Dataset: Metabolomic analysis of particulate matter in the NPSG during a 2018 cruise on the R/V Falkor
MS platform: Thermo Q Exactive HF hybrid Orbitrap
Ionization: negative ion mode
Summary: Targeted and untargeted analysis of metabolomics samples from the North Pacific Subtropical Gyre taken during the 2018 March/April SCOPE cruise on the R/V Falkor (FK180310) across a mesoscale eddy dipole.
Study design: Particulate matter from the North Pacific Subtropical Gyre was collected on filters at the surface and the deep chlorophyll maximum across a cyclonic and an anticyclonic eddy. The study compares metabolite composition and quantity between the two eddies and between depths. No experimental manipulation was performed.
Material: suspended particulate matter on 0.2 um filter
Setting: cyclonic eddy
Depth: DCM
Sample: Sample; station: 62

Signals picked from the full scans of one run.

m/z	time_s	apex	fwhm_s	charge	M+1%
96.056	833	9.7e4	6	-	-
199.170	834	2.9e5	95	-	-
103.003	834	1.3e5	11	-	-
176.932	835	6.1e5	11	-	-
95.979	835	1.7e5	37	-	-
120.937	835	1.2e5	5	-	-
192.910	835	1.1e5	5	-	-
121.040	836	1.6e5	16	-	-
173.009	836	9.4e4	5	-	-
83.049	837	1.2e5	28	-	-
136.076	837	1.1e5	5	-	-
97.040	837	7.7e4	7	-	-
94.963	837	7.7e4	10	-	-
92.959	838	3.7e5	48	-	-
99.044	838	2.2e5	112	-	-
64.000	838	1.2e5	12	-	-
227.319	839	1.5e5	12	-	-
155.999	839	9.8e4	10	-	-
196.928	840	1.5e5	32	-	-
128.034	840	9.8e4	7	-	-
333.156	841	1.1e5	11	-	-
71.013	841	1.0e5	8	-	-
127.075	841	8.7e4	10	-	-
146.071	843	9.6e4	5	-	-
88.987	843	2.9e5	55	-	-
205.072	843	2.5e5	86	-	-
117.003	843	9.1e4	13	-	-
83.993	844	1.0e5	5	-	-
137.035	844	9.2e4	5	-	-
252.921	846	1.3e5	30	-	-
231.087	846	8.5e4	11	-	-
277.130	847	2.3e5	9	-	-
61.009	847	1.5e5	22	-	-
259.119	848	1.8e5	25	-	-
194.930	849	2.9e5	53	-	-
184.007	849	8.7e4	11	-	-
128.967	850	1.5e5	27	-	-
165.019	850	8.3e4	9	-	-
131.035	851	2.9e5	5	-	-
149.962	851	1.2e5	14	-	-
135.944	851	1.1e5	17	-	-
113.060	851	9.8e4	17	-	-
115.003	852	8.8e4	15	-	-
60.967	853	5.7e5	17	-	-
61.036	854	2.3e5	55	-	-
65.013	855	6.4e5	8	-	-
61.017	855	6.1e5	5	-	-
120.056	855	5.5e5	7	-	-
163.062	855	5.2e5	8	-	-
134.035	855	5.2e5	8	-	-
157.051	855	4.3e5	7	-	-
125.035	855	2.8e5	5	-	-
147.067	855	2.8e5	5	-	-
149.046	855	2.8e5	6	-	-
121.040	855	2.0e5	6	-	-
60.979	855	1.7e5	9	-	-
172.062	855	1.5e5	8	-	-
134.071	855	1.5e5	10	-	-
198.078	855	1.5e5	9	-	-
164.046	855	1.2e5	12	-	-
113.035	855	1.1e5	11	-	-
173.082	855	8.4e4	7	-	-
155.071	855	1.1e5	20	-	-
60.869	862	6.4e5	7	-	-
227.324	862	1.3e5	22	-	-
116.019	863	1.2e5	32	-	-
185.082	864	1.6e5	56	-	-
112.984	864	1.5e5	44	-	-
187.097	864	1.0e5	34	-	-
217.108	864	9.5e4	7	-	-
61.027	865	2.2e5	10	-	-
72.008	865	1.4e5	11	-	-
284.268	866	1.5e5	47	-	-
80.964	866	5.4e5	42	-	-
105.959	866	1.9e5	50	-	-
333.156	866	7.5e4	14	-	-
240.871	867	1.2e5	10	-	-
120.056	868	6.4e5	16	-	-
121.051	868	6.3e5	16	-	-
171.067	868	5.6e5	15	-	-
82.029	868	5.3e5	19	-	-
159.067	868	4.9e5	8	-	-
157.051	868	4.8e5	8	-	-
134.035	868	4.7e5	14	-	-
108.019	868	4.7e5	4	-	-
105.045	868	4.7e5	11	-	-
133.051	868	4.6e5	6	-	-
95.024	868	4.5e5	6	-	-
175.062	868	4.4e5	10	-	-
150.066	868	4.2e5	19	-	-
107.024	868	3.9e5	12	-	-
90.009	868	3.8e5	9	-	-
147.067	868	3.6e5	6	-	-
110.035	868	3.6e5	12	-	-
186.078	868	3.3e5	9	-	-
121.040	868	3.2e5	5	-	-
93.008	868	3.1e5	6	-	-
162.067	868	3.0e5	17	-	-
177.077	868	2.9e5	7	-	-
96.911	868	2.8e5	11	-	-
